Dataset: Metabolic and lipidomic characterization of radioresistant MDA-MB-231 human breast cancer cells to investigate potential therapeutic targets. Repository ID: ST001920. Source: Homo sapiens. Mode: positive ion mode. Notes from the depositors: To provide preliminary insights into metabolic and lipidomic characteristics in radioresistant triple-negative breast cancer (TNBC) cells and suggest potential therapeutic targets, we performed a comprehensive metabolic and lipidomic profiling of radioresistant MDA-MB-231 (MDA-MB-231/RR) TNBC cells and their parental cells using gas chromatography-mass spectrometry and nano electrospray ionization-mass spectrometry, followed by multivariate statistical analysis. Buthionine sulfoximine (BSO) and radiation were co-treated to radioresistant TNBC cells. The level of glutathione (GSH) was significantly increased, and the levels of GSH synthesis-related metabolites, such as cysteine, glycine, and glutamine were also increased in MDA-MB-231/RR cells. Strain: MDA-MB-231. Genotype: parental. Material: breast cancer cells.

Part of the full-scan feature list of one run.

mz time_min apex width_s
763.2 1.17 2.1e4 4
633.1 1.17 1.7e4 4
814.9 1.17 2.6e4 9
607.9 1.17 2.2e4 9
832.3 1.17 2.0e4 3
774.4 1.17 1.9e4 9
838.5 1.17 1.7e4 3
1034.4 1.17 1.7e4 6
576.8 1.17 2.0e4 4
1041.7 1.17 1.8e4 6
1038.0 1.17 1.7e4 3
827.0 1.17 1.7e4 2
810.6 1.17 2.9e4 7
768.5 1.17 2.7e4 9
834.3 1.17 2.2e4 4
1034.3 1.17 2.1e4 13
825.0 1.17 2.0e4 1
785.4 1.17 2.0e4 2
1069.0 1.17 1.6e4 2
759.6 1.18 3.0e4 6
684.0 1.18 2.3e4 3
1015.9 1.18 2.1e4 2
792.8 1.18 2.1e4 10
812.1 1.18 1.8e4 12
792.3 1.18 1.8e4 5
797.9 1.18 1.7e4 7
820.8 1.18 1.6e4 1
707.5 1.18 1.6e4 5
735.5 1.18 1.7e4 5
824.8 1.18 1.7e4 11
824.2 1.18 1.7e4 4
987.4 1.18 1.6e4 3
623.1 1.18 1.6e4 6
629.0 1.18 1.6e4 8
784.3 1.18 2.5e4 3
815.3 1.18 2.3e4 6
1010.2 1.18 2.2e4 1
830.8 1.18 2.2e4 4
1168.5 1.18 1.8e4 4
632.9 1.18 1.6e4 6
782.6 1.18 3.0e4 8
733.2 1.18 2.5e4 1
762.8 1.18 2.1e4 2
895.7 1.18 1.9e4 12
1062.2 1.18 1.8e4 1
747.2 1.18 1.6e4 2
766.5 1.18 1.6e4 2
821.0 1.18 2.5e4 11
797.6 1.18 2.1e4 11
822.8 1.18 1.9e4 2
1055.9 1.18 1.6e4 4
818.0 1.19 2.7e4 7
832.7 1.19 2.5e4 8
606.9 1.19 2.0e4 5
577.2 1.19 2.0e4 12
1039.0 1.19 1.9e4 6
630.9 1.19 1.9e4 9
770.5 1.19 1.7e4 7
808.5 1.19 2.9e4 7
775.2 1.19 2.3e4 8
624.8 1.19 2.2e4 5
1008.9 1.19 2.1e4 4
613.1 1.19 2.1e4 2
577.2 1.19 1.9e4 1
596.9 1.19 1.8e4 5
780.6 1.19 1.7e4 2
774.8 1.19 2.4e4 3
805.3 1.19 2.4e4 5
799.9 1.19 2.0e4 2
613.5 1.19 1.9e4 2
687.3 1.19 1.8e4 11
790.9 1.19 1.6e4 6
1035.7 1.19 1.6e4 2
750.3 1.19 1.6e4 7
1034.1 1.19 1.6e4 2
532.2 1.19 2.6e4 4
607.8 1.19 2.3e4 11
615.0 1.19 2.1e4 7
748.7 1.19 2.1e4 1
796.5 1.19 2.0e4 7
1037.0 1.19 2.0e4 1
744.4 1.19 1.8e4 6
895.1 1.19 1.6e4 3
831.2 1.19 1.6e4 1
1009.5 1.19 2.8e4 6
590.9 1.19 2.1e4 6
806.4 1.19 2.0e4 6
817.2 1.20 2.4e4 2
704.6 1.20 2.1e4 6
783.0 1.20 1.8e4 1
1037.5 1.20 1.8e4 8
795.4 1.20 1.7e4 4
805.8 1.20 1.6e4 4
623.3 1.20 2.6e4 2
611.9 1.20 2.4e4 10
836.9 1.20 2.0e4 1
576.1 1.20 2.3e4 4
586.3 1.20 2.0e4 3
843.2 1.20 1.6e4 2
1043.9 1.20 1.6e4 9
773.6 1.20 1.6e4 4
816.0 1.20 2.1e4 8
579.7 1.20 2.1e4 7
596.2 1.20 2.0e4 6
1070.1 1.20 1.6e4 6
592.7 1.20 3.0e4 6
612.1 1.20 2.3e4 10
777.1 1.20 1.7e4 5
600.6 1.20 1.6e4 3
1168.7 1.20 1.6e4 2
504.5 1.20 1.6e4 7
688.4 1.20 1.6e4 2
563.2 1.21 3.1e4 9
720.2 1.21 3.1e4 1
577.8 1.21 2.2e4 6
616.9 1.21 1.9e4 8
831.8 1.21 1.8e4 1
563.4 1.21 2.3e4 3
1014.3 1.21 2.2e4 12
628.6 1.21 1.9e4 2
815.6 1.21 1.7e4 1
632.9 1.21 1.6e4 3
784.9 1.21 2.9e4 5
641.3 1.21 2.2e4 7
772.6 1.21 2.2e4 5
789.8 1.21 2.2e4 3
564.2 1.21 1.9e4 9
1071.8 1.21 1.8e4 3
706.6 1.21 2.3e4 9
585.7 1.21 1.6e4 2
762.9 1.21 2.1e4 1
735.6 1.21 2.1e4 5
608.5 1.22 3.2e4 5
595.3 1.22 2.9e4 8
575.9 1.22 2.0e4 8
1156.2 1.22 1.9e4 2
631.0 1.22 1.8e4 3
1168.3 1.22 1.6e4 3
609.7 1.22 2.5e4 2
791.4 1.22 2.0e4 8
1070.4 1.22 2.0e4 7
811.5 1.22 2.0e4 6
1036.5 1.22 1.9e4 4
720.9 1.22 1.9e4 2
744.4 1.22 1.8e4 8
533.1 1.22 1.7e4 2
783.1 1.22 1.7e4 2
814.7 1.22 2.4e4 7
721.6 1.22 2.2e4 2
577.0 1.22 2.2e4 1
835.5 1.22 2.0e4 6
590.2 1.22 1.6e4 2
985.4 1.22 2.0e4 6
1034.9 1.22 1.9e4 5
598.3 1.22 1.9e4 1
624.0 1.22 1.9e4 12
844.1 1.22 1.8e4 4
624.3 1.22 1.7e4 4
704.2 1.22 1.6e4 3
704.4 1.22 2.1e4 6
775.5 1.22 2.1e4 10
640.6 1.22 2.0e4 15
750.4 1.22 2.0e4 5
832.2 1.22 1.8e4 2
622.9 1.22 1.7e4 6
578.2 1.23 2.3e4 6
812.5 1.23 1.8e4 4
734.1 1.23 2.7e4 3
1009.7 1.23 2.6e4 6
611.5 1.23 2.4e4 4
785.4 1.23 2.4e4 3
508.6 1.23 2.2e4 3
806.4 1.23 1.8e4 8
1039.6 1.23 1.8e4 4
592.9 1.23 2.9e4 9
820.1 1.23 3.1e4 1
810.5 1.23 2.6e4 8
749.2 1.23 2.2e4 1
562.8 1.23 1.9e4 3
825.2 1.23 1.8e4 6
1054.2 1.23 1.8e4 1
907.8 1.23 1.7e4 2
508.6 1.24 2.6e4 4
703.4 1.24 2.1e4 7
1044.3 1.24 1.8e4 4
835.1 1.24 1.7e4 4
1034.5 1.24 1.7e4 4
1046.0 1.24 1.6e4 2
608.4 1.24 3.0e4 5
575.9 1.24 2.3e4 5
822.6 1.24 2.1e4 8
705.3 1.24 1.9e4 4
896.6 1.24 1.9e4 4
772.6 1.24 1.8e4 7
831.9 1.24 1.8e4 3
1042.8 1.24 1.7e4 4
1040.1 1.24 1.7e4 6
811.0 1.24 1.7e4 4
1042.5 1.24 1.7e4 11
793.6 1.24 1.6e4 4
799.0 1.24 2.3e4 14
794.5 1.24 2.3e4 10
747.7 1.24 2.1e4 8
721.7 1.24 2.1e4 1
640.9 1.24 1.6e4 5
785.7 1.24 2.7e4 6
590.9 1.24 2.0e4 7
809.3 1.24 1.9e4 5
579.7 1.24 1.9e4 11
826.2 1.24 1.8e4 4
685.0 1.24 1.7e4 5
576.5 1.24 2.1e4 3
798.4 1.24 2.0e4 2
812.9 1.24 2.0e4 7
776.3 1.24 1.8e4 5
596.8 1.24 1.8e4 6
817.0 1.25 3.0e4 3
684.0 1.25 2.2e4 2
1035.3 1.25 2.1e4 13
640.0 1.25 1.9e4 2
596.6 1.25 1.8e4 6
705.5 1.25 1.6e4 2
734.7 1.25 3.0e4 2
817.6 1.25 2.7e4 2
799.5 1.25 2.7e4 5
747.5 1.25 2.0e4 5
1034.9 1.25 1.9e4 3
625.9 1.25 1.7e4 7
522.2 1.25 1.7e4 3
1058.1 1.25 1.6e4 1
763.6 1.25 1.6e4 1
763.0 1.25 2.2e4 2
986.3 1.25 2.0e4 10
823.5 1.25 2.0e4 1
480.6 1.25 1.8e4 8
774.7 1.25 2.5e4 4
792.3 1.25 2.4e4 3
1168.0 1.25 1.8e4 2
833.3 1.25 1.8e4 5
630.7 1.25 1.7e4 10
590.9 1.25 1.7e4 8
642.8 1.25 1.7e4 9
791.6 1.25 1.6e4 2
628.9 1.25 1.6e4 2
508.8 1.26 1.9e4 1
735.5 1.26 1.8e4 4
754.5 1.26 1.7e4 6
623.2 1.26 1.7e4 4
564.2 1.26 1.7e4 7
800.1 1.26 3.0e4 5
687.4 1.26 1.9e4 12
777.3 1.26 1.7e4 6
533.2 1.26 1.7e4 5
642.9 1.26 1.6e4 5
814.6 1.26 2.3e4 11
794.5 1.26 1.9e4 8
532.1 1.26 2.8e4 9
785.5 1.26 2.8e4 8
768.5 1.26 2.5e4 6
627.1 1.26 2.4e4 11
625.1 1.26 2.3e4 7
703.5 1.26 2.2e4 8
1055.5 1.26 1.9e4 3
843.1 1.26 1.8e4 3
607.1 1.26 1.7e4 1
1015.4 1.26 1.7e4 5
1045.1 1.26 1.6e4 2
780.6 1.26 1.6e4 1
816.9 1.26 2.6e4 6
759.5 1.26 2.6e4 5
748.6 1.26 2.2e4 3
522.8 1.26 2.0e4 5
616.0 1.26 1.9e4 3
799.7 1.26 1.7e4 2
576.8 1.27 2.6e4 2
706.6 1.27 2.3e4 6
842.3 1.27 1.7e4 1
734.0 1.27 2.2e4 4
783.8 1.27 1.9e4 6
686.0 1.27 1.8e4 6
504.5 1.27 1.7e4 2
838.6 1.27 1.7e4 3
1168.4 1.27 2.3e4 6
820.7 1.27 2.1e4 7
1034.4 1.27 2.1e4 1
642.1 1.27 1.9e4 7
593.5 1.27 1.9e4 4
598.7 1.27 1.7e4 10
679.4 1.27 1.6e4 2
1037.3 1.27 2.2e4 6
821.5 1.27 2.1e4 5
1055.9 1.27 1.8e4 2
612.1 1.27 2.2e4 10
783.5 1.27 2.1e4 2
806.4 1.27 1.9e4 10
833.9 1.27 1.8e4 3
562.8 1.27 1.8e4 5
985.3 1.27 1.8e4 1
1169.1 1.27 1.6e4 2
626.7 1.27 1.6e4 0
793.5 1.28 2.5e4 1
808.6 1.28 2.4e4 1
735.5 1.28 2.1e4 5
1034.6 1.28 2.1e4 7
896.4 1.28 1.8e4 12
836.9 1.28 1.7e4 3
616.6 1.28 1.7e4 2
773.7 1.28 1.7e4 5
960.0 1.28 1.6e4 4
591.6 1.28 1.6e4 4
748.3 1.28 2.1e4 7
814.5 1.28 2.0e4 4
724.4 1.28 1.8e4 3
1038.2 1.28 1.6e4 1
785.1 1.28 2.5e4 1
734.9 1.28 2.3e4 1
985.3 1.28 1.9e4 9
775.5 1.28 1.9e4 4
617.0 1.28 1.8e4 5
826.3 1.28 1.7e4 4
633.2 1.28 2.3e4 2
720.0 1.28 2.2e4 4
836.5 1.28 2.1e4 3
722.3 1.28 1.6e4 3
532.3 1.28 3.1e4 3
832.9 1.28 2.5e4 4
576.7 1.28 2.5e4 7
1036.7 1.28 2.2e4 1
828.7 1.28 1.6e4 5
733.7 1.29 2.9e4 2
585.2 1.29 2.7e4 10
805.1 1.29 2.6e4 15
798.8 1.29 2.5e4 4
684.0 1.29 2.0e4 4
790.9 1.29 1.9e4 2
617.4 1.29 1.9e4 3
622.6 1.29 1.8e4 5
766.4 1.29 1.7e4 5
734.5 1.29 3.1e4 1
789.5 1.29 2.2e4 1
805.3 1.29 2.0e4 2
1036.7 1.29 1.9e4 2
1032.3 1.29 1.8e4 2
707.7 1.29 1.8e4 3
1027.5 1.29 1.8e4 3
1057.6 1.29 1.8e4 2
773.2 1.29 1.7e4 4
782.5 1.29 3.2e4 4
772.6 1.29 2.9e4 4
759.2 1.29 2.7e4 9
812.4 1.29 2.3e4 5
794.5 1.29 2.1e4 6
718.3 1.29 1.9e4 1
643.1 1.29 1.7e4 1
600.7 1.29 1.6e4 5
578.7 1.29 3.1e4 7
747.9 1.29 2.0e4 2
532.7 1.29 1.7e4 2
770.5 1.29 1.6e4 6
1087.1 1.29 3.1e4 1
831.9 1.29 2.4e4 9
748.5 1.29 1.9e4 5
1039.2 1.29 1.9e4 3
829.2 1.29 1.7e4 1
1033.7 1.29 1.6e4 6
810.9 1.29 1.6e4 2
762.2 1.30 2.5e4 5
783.6 1.30 2.2e4 2
721.0 1.30 2.2e4 2
585.1 1.30 2.2e4 13
614.0 1.30 1.8e4 3
840.8 1.30 1.6e4 2
623.0 1.30 2.3e4 11
834.9 1.30 2.3e4 3
575.8 1.30 2.0e4 12
796.7 1.30 2.2e4 9
1009.6 1.30 2.9e4 5
1036.6 1.30 2.2e4 11
704.5 1.30 2.0e4 8
784.1 1.30 2.0e4 4
744.5 1.30 1.8e4 3
824.0 1.30 1.7e4 1
504.6 1.30 2.0e4 3
641.4 1.30 1.9e4 1
707.4 1.30 1.7e4 4
790.7 1.30 1.7e4 3
1034.0 1.30 1.6e4 10
817.3 1.31 2.9e4 5
774.5 1.31 2.3e4 7
716.5 1.31 1.7e4 2
591.2 1.31 1.6e4 1
1042.6 1.31 1.6e4 3
734.5 1.31 3.0e4 3
835.0 1.31 2.1e4 8
833.2 1.31 1.9e4 9
747.6 1.31 2.4e4 5
594.0 1.31 2.3e4 4
607.3 1.31 2.1e4 8
1069.4 1.31 2.1e4 2
825.0 1.31 1.9e4 3
